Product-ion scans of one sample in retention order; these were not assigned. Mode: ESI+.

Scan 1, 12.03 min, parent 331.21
255.1147 = 4
257.1362 = 3
267.0561 = 7
268.0918 = 4
271.1523 = 6
281.0518 = 4
285.1697 = 18
286.1799 = 6
287.1087 = 8
287.9471 = 3
295.1458 = 12
299.0454 = 4
303.1320 = 4
313.1269 = 100
314.1997 = 17

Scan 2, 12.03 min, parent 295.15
220.8948 = 4
231.0343 = 5
235.0932 = 5
249.0458 = 15
250.1196 = 4
251.1423 = 4
253.0870 = 4
259.0567 = 14
263.1617 = 4
267.0620 = 7
276.2267 = 8
277.0467 = 100
278.0279 = 16

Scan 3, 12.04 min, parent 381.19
299.2654 = 3
301.0707 = 4
317.0459 = 5
321.0602 = 5
335.0895 = 9
336.2595 = 7
337.0740 = 9
345.0744 = 13
348.9810 = 3
353.2093 = 5
362.9833 = 100
364.1803 = 12

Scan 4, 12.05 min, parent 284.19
224.1320 = 100
238.0333 = 6
239.1197 = 3
240.0470 = 3
252.1126 = 3
266.0917 = 33
266.9930 = 11

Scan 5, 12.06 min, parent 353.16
260.1308 = 3
278.2605 = 11
279.1307 = 4
284.2032 = 4
289.2231 = 7
291.3339 = 3
293.0664 = 5
306.3576 = 4
307.1601 = 14
308.0994 = 7
309.2387 = 5
317.1648 = 13
321.0574 = 4
325.1487 = 5
334.3342 = 23
335.0724 = 100
336.1071 = 11

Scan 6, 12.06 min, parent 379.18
255.1339 = 4
315.0921 = 5
317.0778 = 4
319.1941 = 4
325.0333 = 5
332.9828 = 13
334.1963 = 4
335.0598 = 13
342.4122 = 4
343.0816 = 18
347.0711 = 4
351.1566 = 7
360.2883 = 13
361.1169 = 100
362.0700 = 12
370.2442 = 5

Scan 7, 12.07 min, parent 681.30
493.1726 = 4
619.5463 = 4
627.6095 = 3
633.3375 = 4
635.1772 = 9
636.2243 = 5
637.1948 = 7
645.2563 = 10
649.1858 = 4
659.7573 = 3
662.2214 = 20
663.1298 = 100
664.0084 = 13

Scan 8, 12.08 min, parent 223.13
125.0435 = 4
147.0712 = 4
149.0153 = 5
151.0360 = 4
163.0120 = 21
165.1123 = 8
176.9597 = 17
179.0194 = 4
181.0873 = 19
186.9774 = 3
191.0380 = 8
195.1070 = 9
204.0775 = 5
205.0596 = 100
205.9922 = 8

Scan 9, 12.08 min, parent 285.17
167.1714 = 3
169.0869 = 6
193.1854 = 3
195.0153 = 8
223.0408 = 4
224.1431 = 70
225.1081 = 61
239.2039 = 11
249.0654 = 11
257.1602 = 9
267.0646 = 100
268.2319 = 4

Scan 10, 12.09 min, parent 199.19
68.9491 = 7
81.0382 = 8
81.9268 = 5
83.0684 = 5
83.9897 = 7
85.9907 = 5
92.9841 = 5
95.9473 = 4
96.9935 = 10
98.0078 = 6
98.9944 = 7
99.9203 = 3
108.1044 = 4
111.0688 = 6
113.9310 = 3
114.8846 = 5
121.0079 = 5
121.9764 = 5
125.0473 = 6
126.1157 = 3
138.9413 = 6
143.0358 = 4
148.9107 = 5
152.9846 = 15
154.1151 = 3
155.1227 = 5
157.1949 = 15
157.9747 = 13
163.0784 = 7
167.0445 = 12
167.9974 = 6
171.2206 = 12
181.0572 = 100
181.8887 = 11

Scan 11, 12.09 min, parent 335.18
263.0689 = 3
270.7480 = 5
274.2451 = 14
289.1172 = 14
290.0759 = 3
291.1576 = 11
293.1906 = 4
299.0248 = 10
303.0836 = 4
306.9823 = 6
316.3136 = 5
317.0967 = 100
317.9937 = 12

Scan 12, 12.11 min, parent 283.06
210.1227 = 3
220.9669 = 18
223.1006 = 3
237.0342 = 89
237.9972 = 7
239.1250 = 13
247.1181 = 7
251.1346 = 3
255.0467 = 11
264.1270 = 11
265.0663 = 100
266.0570 = 5

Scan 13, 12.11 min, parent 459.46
221.0380 = 6
288.1266 = 5
316.1336 = 3
370.3586 = 3
372.3558 = 5
379.1049 = 4
382.9897 = 6
395.2652 = 5
397.1815 = 7
398.3061 = 4
399.1893 = 7
399.8812 = 3
405.2599 = 3
406.8707 = 3
413.0580 = 13
413.9455 = 10
415.1608 = 16
417.1206 = 6
423.1333 = 13
424.3855 = 12
427.1084 = 11
440.5313 = 5
441.1823 = 100
442.1291 = 56
449.6623 = 3
450.4265 = 15

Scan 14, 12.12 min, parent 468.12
279.9282 = 4
322.2190 = 7
340.1945 = 25
393.1929 = 3
404.1584 = 3
405.1675 = 6
407.2336 = 3
408.2073 = 4
413.2059 = 4
415.1052 = 3
421.2768 = 5
422.3317 = 8
423.2777 = 12
424.1392 = 7
425.2873 = 3
431.1112 = 10
432.1154 = 11
433.0628 = 17
449.1639 = 53
450.2027 = 100
451.1172 = 18
458.5272 = 12
459.3781 = 7

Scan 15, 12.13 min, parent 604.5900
458.4473 = 8
477.2865 = 5
501.4127 = 4
516.2338 = 3
523.1882 = 6
524.1522 = 7
526.2856 = 3
539.4366 = 4
542.2460 = 5
543.3563 = 8
544.1090 = 6
550.2375 = 5
554.2783 = 4
558.2410 = 5
559.1686 = 10
560.3611 = 14
561.3402 = 11
568.2170 = 16
568.7859 = 10
572.2347 = 4
575.8670 = 4
582.0679 = 4
586.1788 = 100
587.2184 = 72
595.7068 = 6

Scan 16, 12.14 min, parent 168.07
98.0002 = 18
108.0174 = 6
109.0355 = 6
112.1347 = 5
122.0149 = 5
123.9813 = 19
124.9596 = 6
126.0348 = 100
126.9705 = 9
137.9858 = 25
140.0079 = 18
149.9856 = 49
151.1365 = 10

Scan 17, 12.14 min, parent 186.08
87.9849 = 5
98.0101 = 13
125.9491 = 31
126.9570 = 8
137.9723 = 10
140.1299 = 53
142.0506 = 3
143.9431 = 31
156.0244 = 3
167.9412 = 100
169.0488 = 19

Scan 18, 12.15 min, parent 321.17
205.1645 = 6
229.1079 = 3
235.0287 = 3
257.0493 = 7
261.0432 = 10
266.9953 = 4
275.1315 = 13
276.0939 = 5
276.9645 = 6
279.1997 = 4
285.0749 = 22
289.0678 = 6
293.2687 = 5
303.0527 = 100
303.9355 = 7

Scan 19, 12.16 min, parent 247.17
186.0450 = 24
187.1030 = 100
201.1114 = 7
219.1079 = 5
228.9760 = 17
230.0836 = 3

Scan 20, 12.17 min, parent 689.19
385.3039 = 5
458.4551 = 3
529.4820 = 3
546.3273 = 3
552.5476 = 3
561.5465 = 3
571.3849 = 4
606.7629 = 5
614.2902 = 5
626.1402 = 7
627.2531 = 12
627.7573 = 4
629.0881 = 5
634.8092 = 5
635.3770 = 6
640.1378 = 4
641.8838 = 4
643.0511 = 4
644.1653 = 16
645.1915 = 25
646.2827 = 4
652.0522 = 8
652.8095 = 17
653.3783 = 13
654.1383 = 7
656.9636 = 8
657.4858 = 3
658.0699 = 8
667.6224 = 9
670.3435 = 81
671.1429 = 100
672.0632 = 15
672.8727 = 4
679.6302 = 6

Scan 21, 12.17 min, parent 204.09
125.9298 = 53
138.0774 = 9
143.9807 = 5
160.2092 = 3
162.0659 = 6
167.9308 = 31
176.0762 = 8
185.9588 = 100

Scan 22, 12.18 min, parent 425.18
347.0538 = 6
361.2119 = 4
363.2081 = 6
365.0644 = 4
366.9934 = 3
371.1850 = 5
379.1466 = 15
379.8448 = 5
381.2318 = 4
382.2201 = 4
389.1069 = 22
390.1664 = 4
397.1544 = 7
406.2276 = 39
407.1533 = 100
408.1126 = 15
415.8435 = 7

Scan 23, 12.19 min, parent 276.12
202.0290 = 3
203.8703 = 4
214.1566 = 3
216.1311 = 10
230.1561 = 17
231.1202 = 7
232.1330 = 7
233.9644 = 9
240.1353 = 7
243.9466 = 4
246.9695 = 4
248.1210 = 9
258.0069 = 100
259.0453 = 16
261.2112 = 5

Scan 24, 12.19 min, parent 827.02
307.1009 = 3
377.0054 = 3
490.2692 = 4
522.3000 = 3
536.0199 = 4
539.0161 = 5
542.8052 = 5
550.3188 = 4
608.5636 = 5
653.2776 = 3
662.3971 = 4
701.5360 = 6
711.2756 = 7
729.1342 = 7
737.2473 = 5
743.5914 = 3
744.9871 = 3
754.5287 = 4
764.2069 = 4
765.3474 = 5
768.4416 = 11
771.9772 = 3
772.7603 = 10
782.3857 = 15
783.1505 = 17
790.2781 = 20
791.0963 = 4
796.7852 = 3
808.2635 = 85
809.1760 = 100
817.7176 = 6

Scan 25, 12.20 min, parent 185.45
98.1249 = 4
124.8433 = 7
125.9670 = 8
127.0922 = 4
139.0772 = 4
140.1203 = 11
142.9885 = 10
148.9822 = 6
153.0072 = 6
157.0633 = 15
166.9770 = 100
167.9170 = 12

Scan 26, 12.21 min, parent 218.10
122.0220 = 4
126.0074 = 24
129.9862 = 3
138.0315 = 8
140.0422 = 4
156.2035 = 4
159.1426 = 3
159.9563 = 4
161.1388 = 23
162.1440 = 10
167.9853 = 64
172.0060 = 24
173.0686 = 4
174.0773 = 13
175.0407 = 8
175.9962 = 17
176.8916 = 21
181.9331 = 5
185.2212 = 3
185.9529 = 50
190.1370 = 14
199.9886 = 100
201.1167 = 19
203.0236 = 4

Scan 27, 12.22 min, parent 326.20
263.1054 = 7
269.1447 = 5
270.1815 = 9
280.1717 = 10
281.0008 = 15
282.1813 = 12
283.1434 = 4
284.2301 = 4
290.1297 = 6
290.8744 = 3
298.0652 = 10
308.1059 = 100
309.1126 = 31
310.8456 = 4
316.9797 = 5

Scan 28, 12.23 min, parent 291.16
227.1397 = 4
231.0345 = 9
245.0370 = 14
246.0570 = 4
246.9617 = 7
249.1099 = 7
255.1888 = 4
259.1324 = 4
263.0802 = 8
272.0511 = 6
273.0335 = 100
274.0390 = 8
291.1631 = 12

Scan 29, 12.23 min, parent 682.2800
340.1359 = 3
351.2140 = 4
365.3989 = 6
396.0324 = 7
483.8766 = 6
494.1726 = 4
501.1094 = 4
508.2381 = 5
524.1752 = 7
534.4081 = 5
542.2404 = 5
549.1613 = 4
554.5532 = 9
557.2944 = 6
579.7318 = 6
596.2796 = 7
600.0833 = 7
600.9831 = 4
602.2476 = 9
617.1662 = 5
620.1894 = 6
631.5891 = 9
633.1440 = 8
635.4637 = 7
637.2567 = 16
638.2389 = 30
639.3569 = 7
645.4062 = 10
646.1613 = 11
647.0735 = 18
650.2184 = 7
651.6340 = 12
660.1107 = 4
663.3259 = 56
664.2603 = 100
665.2844 = 23

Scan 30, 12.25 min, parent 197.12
82.9151 = 7
107.1122 = 3
108.9925 = 7
110.9860 = 17
124.9512 = 6
127.0135 = 6
137.0608 = 5
139.1025 = 5
151.0750 = 6
152.9850 = 4
154.9881 = 100
161.0601 = 6
169.0246 = 9
178.9566 = 42

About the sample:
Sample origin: Spheciospongia vesparium
Instrument: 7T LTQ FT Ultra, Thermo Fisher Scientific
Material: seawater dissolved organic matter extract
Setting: near-shore hard bottom reef
Method: reverse phase LC, positive ESI, FT-ICR
Treatment: inhalant reef water
Title: MetaboLights MTBLS281 - GNPS Sponge exhalent seawater contains a unique chemical profile of dissolved organic matter
Tags: Coral reef sea water
